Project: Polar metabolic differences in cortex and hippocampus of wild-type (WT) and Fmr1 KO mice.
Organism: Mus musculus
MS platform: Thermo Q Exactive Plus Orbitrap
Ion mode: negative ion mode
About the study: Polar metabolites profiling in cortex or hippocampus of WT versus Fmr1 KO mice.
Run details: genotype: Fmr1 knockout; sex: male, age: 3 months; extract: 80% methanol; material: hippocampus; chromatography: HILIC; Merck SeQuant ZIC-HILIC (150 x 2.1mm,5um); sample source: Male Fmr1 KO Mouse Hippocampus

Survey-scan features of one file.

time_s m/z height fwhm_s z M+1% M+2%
80 115.029 3.3e4 6 - - -
80 243.100 3.2e4 7 - - -
80 151.061 3.2e4 6 - - -
80 242.104 3.0e4 7 - - -
80 127.050 2.9e4 15 - - -
81 131.035 3.1e5 16 - - -
81 159.067 1.9e5 16 - - -
81 107.043 1.7e5 22 - - -
81 112.984 9.9e4 22 - - -
81 173.046 8.6e4 14 - - -
81 146.035 8.5e4 14 - - -
81 190.073 7.8e4 13 - - -
81 216.089 7.4e4 13 - - -
81 200.093 6.0e4 7 - - -
81 201.077 5.9e4 12 - - -
81 135.067 5.7e4 7 - - -
81 151.050 4.9e4 9 - - -
81 166.061 4.6e4 9 - - -
81 160.062 4.2e4 7 - - -
81 94.029 4.1e4 13 - - -
81 191.093 3.7e4 9 - - -
81 172.070 3.7e4 7 - - -
81 204.088 3.4e4 7 - - -
81 122.071 3.1e4 7 - - -
81 98.035 3.0e4 6 - - -
82 183.067 6.6e4 14 - - -
82 155.035 4.9e4 7 - - -
82 174.066 4.8e4 12 - - -
82 142.040 4.7e4 6 - - -
82 237.089 4.7e4 10 - - -
82 138.030 3.5e4 7 - - -
82 162.958 3.0e4 35 - - -
84 820.526 1.2e5 14 - - -
84 721.504 9.6e4 10 - - -
84 781.480 6.9e4 7 - - -
84 855.503 4.9e4 7 - - -
84 410.767 5.2e4 10 2 64 -
84 462.257 5.2e4 9 2 52 -
84 449.250 3.4e4 9 - - -
85 833.521 3.1e5 12 - - -
85 804.531 2.9e5 16 1 52 -
85 747.520 2.8e5 10 1 38 15
85 832.515 2.4e5 10 - - -
85 860.594 2.3e5 14 1 51 -
85 89.618 1.8e5 10 - - -
85 92.839 1.8e5 12 - - -
85 415.753 1.7e5 7 2 57 -
85 881.520 1.6e5 10 1 85 -
85 876.588 1.6e5 17 1 56 -
85 92.726 1.0e5 10 - - -
85 782.500 1.0e5 12 1 49 -
85 163.075 9.6e4 24 - - -
85 362.714 9.1e4 10 2 55 -
85 91.395 8.2e4 17 - - -
85 383.353 7.8e4 13 - - -
85 474.259 7.5e4 7 2 55 -
85 98.738 7.2e4 7 - - -
85 89.729 7.1e4 13 - - -
85 878.501 7.1e4 9 - - -
85 795.531 7.0e4 14 - - -
85 95.282 7.0e4 12 - - -
85 98.395 6.9e4 9 - - -
85 871.534 6.6e4 14 - - -
85 784.514 6.3e4 7 - - -
85 769.504 6.2e4 9 - - -
85 98.172 5.8e4 7 - - -
85 856.510 5.8e4 7 - - -
85 89.616 4.4e4 6 - - -
85 793.515 4.2e4 6 - - -
85 404.255 4.0e4 7 - - -
85 92.950 3.8e4 6 - - -
85 438.798 3.5e4 10 2 33 -
86 641.091 8.0e4 10 1 33 18
86 402.745 6.5e4 9 - - -
86 443.247 4.5e4 9 - - -
86 417.241 4.4e4 12 - - -
86 450.257 3.1e4 7 - - -
86 489.278 3.0e4 9 - - -
87 98.396 2.7e5 13 - - -
87 418.777 2.2e5 10 2 52 -
87 809.515 1.7e5 12 - - -
87 886.606 1.3e5 16 - - -
87 98.508 1.3e5 9 - - -
87 463.265 1.2e5 8 2 55 -
87 87.618 1.1e5 13 - - -
87 863.565 1.0e5 13 - - -
87 156.056 8.2e4 13 - - -
87 861.550 7.2e4 9 - - -
87 661.440 6.9e4 10 1 52 14
87 909.552 6.1e4 10 1 78 -
87 758.499 5.9e4 9 - - -
87 341.206 5.6e4 23 - - -
87 87.394 4.9e4 9 - - -
87 440.761 4.7e4 10 - - -
87 339.327 4.6e4 17 1 34 -
87 87.729 4.6e4 10 - - -
87 84.503 4.5e4 7 - - -
87 432.756 4.5e4 9 2 68 -
87 89.013 4.5e4 13 - - -
87 386.761 4.5e4 12 - - -
